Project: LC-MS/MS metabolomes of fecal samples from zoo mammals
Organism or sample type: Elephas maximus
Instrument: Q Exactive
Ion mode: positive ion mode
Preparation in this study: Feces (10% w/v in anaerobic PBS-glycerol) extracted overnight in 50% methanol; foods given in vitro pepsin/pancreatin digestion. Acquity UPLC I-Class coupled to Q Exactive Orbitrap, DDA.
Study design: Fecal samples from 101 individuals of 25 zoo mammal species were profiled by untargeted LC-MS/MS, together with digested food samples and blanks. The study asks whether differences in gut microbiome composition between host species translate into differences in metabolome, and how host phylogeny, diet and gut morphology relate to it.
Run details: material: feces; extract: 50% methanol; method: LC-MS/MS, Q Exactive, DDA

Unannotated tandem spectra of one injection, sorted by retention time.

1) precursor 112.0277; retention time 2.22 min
56.9651:212;62.0021:34;70.9418:33;74.9754:34;75.0096:197;84.0149:1000;90.0150:45;93.0202:959;99.0201:52

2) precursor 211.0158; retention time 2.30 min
88.9682:41;101.0597:49;110.0598:58;111.9845:67;113.9637:73;123.0230:30;135.0232:84;136.0266:70;146.9738:896;164.9845:263;169.9897:1000;174.0430:61;188.0003:88

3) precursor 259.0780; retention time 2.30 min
104.1070:39;131.0014:334;149.0121:966;151.9841:43;166.9784:415;167.0226:255;177.0071:127;184.9888:905;185.0421:37;202.9994:51;223.0486:864;259.0786:1000

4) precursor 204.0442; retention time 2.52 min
81.0005:33;121.9578:68;126.0438:39;133.0075:50;139.9821:32;145.0075:331;145.0649:32;151.0181:74;162.0309:32;163.0179:1000;168.1380:44;181.0285:480;186.1487:112

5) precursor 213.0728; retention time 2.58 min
56.9651:60;112.9910:123;130.9329:41;130.9580:32;131.0015:454;131.9297:292;148.9432:35;148.9691:57;149.0121:908;149.9404:552;167.0225:182;172.0280:47;172.9566:56;213.0731:1000

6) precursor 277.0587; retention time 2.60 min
174.1490:198;185.0119:138;203.0225:1000;206.1170:143;221.0329:569;226.0382:37;235.1685:74;277.0593:152

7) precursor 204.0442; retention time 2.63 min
81.0005:31;101.0595:38;111.0441:60;121.9577:84;129.0545:34;133.0075:39;139.9820:55;145.0075:375;145.0648:51;151.0182:91;163.0179:1000;181.0286:508

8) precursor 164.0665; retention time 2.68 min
82.0137:182;97.0076:35;100.0242:1000;105.0335:170;115.0865:307;118.0348:345;121.9578:200;123.0399:94;123.9547:135;131.0015:60;132.0493:39;139.9821:65;145.0073:58;149.0121:175

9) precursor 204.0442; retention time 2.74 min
81.0005:42;121.9578:86;133.0074:44;139.9820:43;145.0075:333;151.0182:74;162.0310:38;163.0178:1000;181.0286:450

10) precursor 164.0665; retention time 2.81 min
82.0137:193;100.0243:1000;105.0335:194;115.0866:300;118.0349:420;121.9579:172;123.0400:112;123.9547:102;131.0012:52;132.0494:45;139.9816:45;141.0507:69;145.0076:47;149.0121:176

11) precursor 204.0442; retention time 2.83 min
81.0005:34;121.9578:87;133.0079:44;139.9820:44;145.0075:325;151.0181:80;162.0308:31;163.0179:1000;181.0286:449

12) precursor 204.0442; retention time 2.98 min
121.9578:135;133.0073:64;139.9818:50;145.0075:358;151.0181:92;162.0305:35;163.0178:1000;181.0285:456

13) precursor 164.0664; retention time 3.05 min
82.0137:186;100.0242:1000;105.0335:140;115.0866:217;118.0348:323;121.9578:120;123.0400:119;123.9549:79;131.0015:56;132.0495:34;139.9823:35;141.0505:45;145.0075:33;149.0122:120

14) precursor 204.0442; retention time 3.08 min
121.9579:137;133.0077:45;139.9820:61;145.0076:333;151.0182:85;163.0179:1000;181.0286:421

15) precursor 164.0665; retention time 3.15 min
82.0137:176;100.0242:1000;105.0334:136;115.0865:204;118.0349:359;121.9577:143;123.0400:104;123.9547:103;131.0015:48;132.0491:40;139.9816:38;141.0508:58;149.0120:112;164.0697:32

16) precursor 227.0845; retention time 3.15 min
113.9637:217;115.0867:123;131.9741:106;135.0230:107;154.9815:240;155.0291:149;164.9844:978;172.9925:136;173.0386:148;180.9971:123;188.0002:418;199.0077:511;209.0598:1000;211.0077:156

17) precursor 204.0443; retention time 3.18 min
121.9578:149;133.0075:54;139.9819:61;145.0076:342;151.0181:88;162.0305:30;163.0179:1000;181.0286:469

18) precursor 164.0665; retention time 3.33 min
82.0137:188;100.0243:1000;105.0335:121;115.0866:216;118.0349:304;121.9578:119;123.0402:119;123.9546:83;131.0015:34;132.0496:38;139.9816:34;141.0506:54;149.0120:105;164.0692:56

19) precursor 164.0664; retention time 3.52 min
82.0137:188;100.0243:1000;105.0335:117;115.0866:203;118.0348:375;121.9578:109;123.0400:121;123.9548:80;131.0014:39;141.0508:54;149.0120:94

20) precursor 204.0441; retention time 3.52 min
81.0005:32;121.9578:189;133.0076:46;139.9683:33;139.9819:70;145.0075:331;151.0179:76;162.0310:36;163.0179:1000;181.0286:449

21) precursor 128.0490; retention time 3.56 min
56.9651:160;75.0097:130;84.0149:1000;93.0202:934;128.0495:130

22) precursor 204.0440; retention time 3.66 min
121.9578:230;133.0075:62;139.9682:32;139.9819:67;145.0075:355;151.0181:80;162.0305:39;163.0178:1000;181.0286:502

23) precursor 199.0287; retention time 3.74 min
74.0964:161;97.0075:96;100.0756:36;106.9919:491;115.9641:115;125.0025:1000;128.9509:48;130.0079:40;148.0186:45;158.0028:796;176.0135:359

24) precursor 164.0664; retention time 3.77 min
82.0138:172;100.0242:1000;105.0334:96;115.0865:215;118.0348:327;121.9578:94;123.0402:127;123.9548:68;131.0014:51;132.0493:45;141.0507:48;149.0121:123

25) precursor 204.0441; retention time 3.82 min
81.0006:33;121.9578:216;133.0074:49;139.9681:38;139.9815:63;145.0075:338;151.0181:89;162.0306:43;163.0178:1000;181.0286:460

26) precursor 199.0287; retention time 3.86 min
74.0964:189;97.0075:90;100.0754:48;106.9919:533;115.9642:111;125.0025:1000;128.9508:43;130.0083:58;133.9745:36;148.0185:62;158.0029:944;176.0134:327

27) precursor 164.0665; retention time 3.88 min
82.0137:179;100.0242:1000;105.0334:103;115.0866:142;118.0349:330;121.9578:95;123.0401:120;123.9548:60;131.0016:32;141.0508:45;149.0121:67

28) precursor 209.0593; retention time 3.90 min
84.9597:900;102.9702:144;123.0231:208;125.9534:61;125.9862:248;133.0071:87;135.0231:812;143.9968:247;149.0599:38;153.0338:266;161.0392:107;173.0389:451;191.0493:88;209.0598:1000

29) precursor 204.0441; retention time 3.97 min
121.9579:270;133.0076:55;139.9683:36;139.9819:71;145.0076:338;151.0182:69;162.0314:42;163.0178:1000;181.0286:455

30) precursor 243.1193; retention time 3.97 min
57.0338:32;81.0700:45;95.0857:41;115.0365:28;123.0806:55;141.0911:41;154.0620:42;161.0291:99;168.1095:29;169.0866:35;169.1218:107;215.0696:39;219.9352:32;243.1203:1000

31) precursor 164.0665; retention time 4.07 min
82.0138:201;100.0243:1000;105.0335:95;115.0866:173;118.0349:307;121.9579:108;123.0400:116;123.9549:67;131.0013:39;132.0493:34;141.0507:52;149.0121:83

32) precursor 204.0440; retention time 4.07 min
81.0004:35;121.9578:273;133.0073:40;139.9683:35;139.9819:72;145.0075:331;151.0182:90;162.0305:48;163.0177:1000;181.0285:452

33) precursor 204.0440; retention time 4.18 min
121.9578:384;133.0074:43;139.9688:53;139.9820:78;145.0076:326;151.0182:106;162.0303:41;163.0177:1000;181.0286:422

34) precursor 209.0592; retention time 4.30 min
84.9597:842;102.9702:126;123.0232:182;125.9537:58;125.9862:249;133.0076:82;135.0231:707;143.9967:244;147.0230:33;153.0337:261;161.0390:100;173.0388:400;191.0492:81;209.0598:1000

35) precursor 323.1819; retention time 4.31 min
241.0744:182;259.0851:1000;277.0955:492;282.1010:75;323.1818:603

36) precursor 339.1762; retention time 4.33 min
237.1092:35;257.0466:71;263.1069:99;265.1026:64;275.0573:1000;283.1121:69;293.0677:42;298.0736:66;301.1219:238;319.1331:235;339.1774:312

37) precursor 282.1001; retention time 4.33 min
84.9598:214;199.0389:393;200.0423:52;217.0494:1000;217.0697:43;218.0532:94;235.0599:120;240.0654:50;259.0847:149;277.0960:43

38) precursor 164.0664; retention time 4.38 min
82.0137:189;100.0242:1000;105.0334:83;115.0865:165;118.0348:343;121.9578:70;123.0402:125;123.9546:49;141.0507:58;149.0121:92

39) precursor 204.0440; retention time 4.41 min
121.9578:391;133.0074:48;139.9691:66;139.9814:70;145.0075:355;151.0182:103;162.0305:52;163.0177:1000;181.0285:468;186.0345:34;192.1156:45

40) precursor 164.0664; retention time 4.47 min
82.0137:194;100.0242:1000;105.0334:84;115.0865:199;118.0348:329;121.9577:68;123.0402:143;123.9546:56;131.0014:54;141.0507:51;149.0120:83

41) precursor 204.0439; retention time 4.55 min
121.9578:438;133.0074:46;139.9686:59;139.9818:72;145.0075:372;151.0179:70;162.0305:72;163.0175:1000;181.0285:456;192.1158:54

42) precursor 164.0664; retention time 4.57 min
82.0137:183;100.0242:1000;105.0334:90;115.0865:156;118.0348:330;121.9578:84;123.0402:148;123.9548:47;131.0017:37;141.0506:54;149.0121:76

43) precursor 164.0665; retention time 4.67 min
82.0137:182;100.0243:1000;105.0335:89;115.0866:161;118.0349:332;121.9578:79;123.0402:151;123.9548:51;141.0509:46;149.0120:75

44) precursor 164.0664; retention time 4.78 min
82.0137:196;100.0243:1000;105.0335:79;115.0866:175;118.0349:299;121.9579:77;123.0402:144;123.9548:40;131.0018:37;141.0507:55;149.0121:86

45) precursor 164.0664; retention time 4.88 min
82.0138:172;100.0243:1000;105.0335:73;115.0866:206;118.0349:365;121.9579:81;123.0402:148;123.9548:40;131.0015:33;132.0492:33;141.0508:65;149.0121:112

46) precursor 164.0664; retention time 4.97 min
82.0137:199;100.0242:1000;105.0334:72;115.0866:135;118.0348:304;121.9579:76;123.0403:141;123.9547:40;141.0508:68;149.0121:63

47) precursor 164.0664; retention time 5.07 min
82.0137:188;100.0242:1000;105.0334:82;115.0865:150;118.0348:332;121.9577:71;123.0401:145;123.9546:41;141.0507:56;149.0120:71

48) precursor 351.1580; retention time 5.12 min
101.0598:181;269.1056:128;287.1162:867;305.1269:1000;310.1328:71;328.1400:74

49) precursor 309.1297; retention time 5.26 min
81.0700:40;89.8690:32;109.1011:40;115.8557:29;121.1011:40;136.1435:31;180.9467:39;191.0572:39;194.1145:57;220.9064:48;309.1311:1000

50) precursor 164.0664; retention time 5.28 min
82.0137:209;100.0242:1000;105.0335:70;115.0865:175;118.0348:332;121.9578:74;123.0402:158;123.9547:41;131.0016:34;132.0493:37;141.0506:57;149.0121:94

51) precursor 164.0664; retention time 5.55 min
82.0138:178;100.0243:1000;105.0335:73;115.0866:307;118.0349:365;121.9578:68;123.0402:163;123.9547:36;131.0015:58;132.0493:46;141.0508:86;149.0121:157

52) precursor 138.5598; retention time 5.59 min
55.9348:37;56.9651:1000;84.0150:59;97.9912:114;104.0363:56;113.0416:66;121.0398:53;128.9507:94

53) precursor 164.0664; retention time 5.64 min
82.0138:182;100.0243:1000;105.0335:79;115.0866:254;118.0349:349;121.9578:58;123.0402:153;123.9548:38;131.0015:42;132.0492:33;141.0507:66;149.0121:119

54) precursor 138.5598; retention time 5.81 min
55.9347:40;56.9651:1000;84.0148:49;97.9913:125;104.0360:69;113.0414:100;113.9639:30;121.0395:48;128.9507:83

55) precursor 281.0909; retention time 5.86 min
84.9597:164;199.0389:369;217.0495:1000;235.0599:112;240.0654:106

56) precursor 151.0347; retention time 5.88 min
87.0041:150;88.0044:239;96.0206:89;97.0094:119;100.0244:416;108.0563:487;109.9588:115;110.0088:104;111.0204:224;113.0709:398;118.0350:97;119.0635:1000;128.0192:749;146.0297:96

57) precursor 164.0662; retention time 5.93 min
82.0137:205;100.0243:1000;105.0334:69;115.0866:167;118.0348:326;121.9577:50;123.0402:163;123.9549:36;131.0013:33;141.0508:67;149.0121:74

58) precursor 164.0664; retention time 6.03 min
82.0137:190;100.0243:1000;105.0335:75;115.0866:186;118.0349:304;121.9578:59;123.0402:171;131.0016:37;132.0493:31;141.0508:63;149.0121:91

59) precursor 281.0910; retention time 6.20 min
84.9596:161;102.9702:33;189.0546:30;199.0388:391;217.0495:1000;235.0600:109;240.0654:106

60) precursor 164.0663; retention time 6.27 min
82.0137:198;100.0243:1000;105.0335:80;115.0866:193;118.0349:309;121.9577:47;123.0402:168;123.9547:30;131.0014:42;132.0493:34;141.0507:58;149.0122:90

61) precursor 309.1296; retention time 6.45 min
59.0496:23;95.0848:35;137.0687:140;162.8487:28;183.0118:29;202.8952:122;203.8957:39;220.9064:413;221.9063:155;238.9166:45;244.9240:38;246.0313:29;309.1308:1000

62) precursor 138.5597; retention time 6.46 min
55.9348:58;56.9651:1000;84.0149:47;97.9913:102;104.0362:105;113.0414:111;113.9637:45;121.0395:68;128.9505:111

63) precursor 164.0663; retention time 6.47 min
82.0137:206;100.0242:1000;105.0335:77;115.0866:214;118.0349:348;121.9579:54;123.0402:186;131.0015:44;132.0494:36;141.0506:70;149.0121:103

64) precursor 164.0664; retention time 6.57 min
82.0138:177;100.0242:1000;105.0335:81;115.0865:122;118.0349:319;121.9580:47;123.0402:156;141.0507:68;149.0122:43

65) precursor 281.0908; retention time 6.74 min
84.9596:155;199.0388:388;217.0495:1000;235.0601:108;240.0654:134

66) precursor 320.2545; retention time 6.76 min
114.9360:22;192.9112:94;210.9211:102;215.9271:130;224.9914:23;233.9370:30;274.8539:27;292.3307:27;317.1019:22;320.2560:1000

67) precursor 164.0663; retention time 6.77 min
82.0138:181;100.0243:1000;105.0336:74;115.0866:136;118.0349:322;121.9579:36;123.0403:186;141.0508:70;149.0121:60

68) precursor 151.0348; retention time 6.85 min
87.0041:144;88.0042:428;96.0205:106;97.0095:280;100.0242:227;108.0562:383;111.0202:534;113.0708:377;113.9634:81;115.9641:117;118.0349:79;119.0634:1000;128.0191:277;133.9745:75

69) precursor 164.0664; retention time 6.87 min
82.0137:194;100.0243:1000;105.0335:76;115.0866:121;118.0349:337;121.9577:32;123.0402:175;141.0508:61;149.0123:67

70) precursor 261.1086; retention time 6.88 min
90.9766:186;113.0710:352;173.0232:194;178.9465:102;191.0119:84;201.0721:172;219.1017:94;231.7859:83;238.8999:81;261.1066:1000

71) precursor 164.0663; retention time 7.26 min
82.0138:203;100.0243:1000;105.0334:117;115.0866:125;118.0348:323;123.0402:176;141.0507:85;149.0121:68

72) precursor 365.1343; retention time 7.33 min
55.0574:31;84.1195:34;137.0685:164;140.0258:37;178.0883:43;184.8889:226;243.0975:41;365.1359:1000

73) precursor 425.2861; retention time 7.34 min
80.9480:52;89.0604:33;90.9765:70;102.1023:33;154.0431:43;154.0594:40;233.9004:42;288.9816:127;343.1313:203;425.2870:1000

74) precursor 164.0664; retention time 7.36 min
82.0138:184;100.0242:1000;105.0334:143;115.0866:90;118.0348:354;123.0402:169;141.0506:70;149.0120:46

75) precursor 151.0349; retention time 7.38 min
87.0040:284;88.0042:654;97.0095:473;100.0242:149;108.0562:224;110.0200:141;111.0201:1000;113.0708:200;113.9636:123;115.9640:215;119.0634:562;128.0190:125;133.9744:141;138.9800:126

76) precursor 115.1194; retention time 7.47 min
56.0498:141;58.0654:1000;87.0916:661

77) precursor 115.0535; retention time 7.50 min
56.0498:122;58.0654:1000;87.0916:680

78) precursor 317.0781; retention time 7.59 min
80.9483:77;131.0007:85;195.9736:54;196.9746:392;214.9848:243;219.9897:1000;238.0015:321;245.0839:63;253.0368:411;253.8609:83;271.0469:325;276.0536:562;294.0623:104;307.2520:67

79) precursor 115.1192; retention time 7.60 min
56.0498:129;58.0654:1000;87.0916:661

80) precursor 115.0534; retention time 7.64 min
56.0498:135;58.0654:1000;87.0916:662

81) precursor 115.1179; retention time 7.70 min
56.0497:140;58.0654:1000;87.0916:689

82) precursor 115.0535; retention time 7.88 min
56.0498:144;58.0654:1000;87.0916:683

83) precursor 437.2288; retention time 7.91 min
189.0055:279;203.0209:174;215.0574:865;243.0518:137;257.0685:124;271.0835:1000;284.0924:116;289.0946:288;297.0991:145;299.1152:259;312.1103:99;355.1818:149;373.1879:764;396.2043:104

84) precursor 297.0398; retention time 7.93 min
113.0709:980;171.0214:526;187.0163:387;189.0319:301;201.0719:193;205.0267:96;212.0478:99;215.0110:1000;228.0195:499;230.0350:60;233.0216:595;251.0349:63;256.0373:145;274.0246:227

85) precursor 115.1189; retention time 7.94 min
56.0498:136;58.0654:1000;87.0916:660

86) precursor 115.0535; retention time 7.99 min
56.0498:141;58.0654:1000;87.0916:643

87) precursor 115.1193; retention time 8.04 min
56.0498:137;58.0654:1000;87.0916:651

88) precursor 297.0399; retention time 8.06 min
113.0709:782;171.0214:486;187.0164:379;189.0321:248;201.0717:114;205.0271:73;212.0472:86;215.0112:1000;228.0196:384;230.0352:51;233.0218:512;256.0376:154;256.2632:80;274.0246:174

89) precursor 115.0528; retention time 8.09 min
56.0498:150;58.0654:1000;87.0916:669

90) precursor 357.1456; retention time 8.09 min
113.0712:1000;124.8424:130;147.1139:157;236.2192:150;251.8661:287;287.9404:137;314.9391:185;357.1473:256

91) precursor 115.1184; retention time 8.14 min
56.0498:135;58.0654:1000;87.0916:657
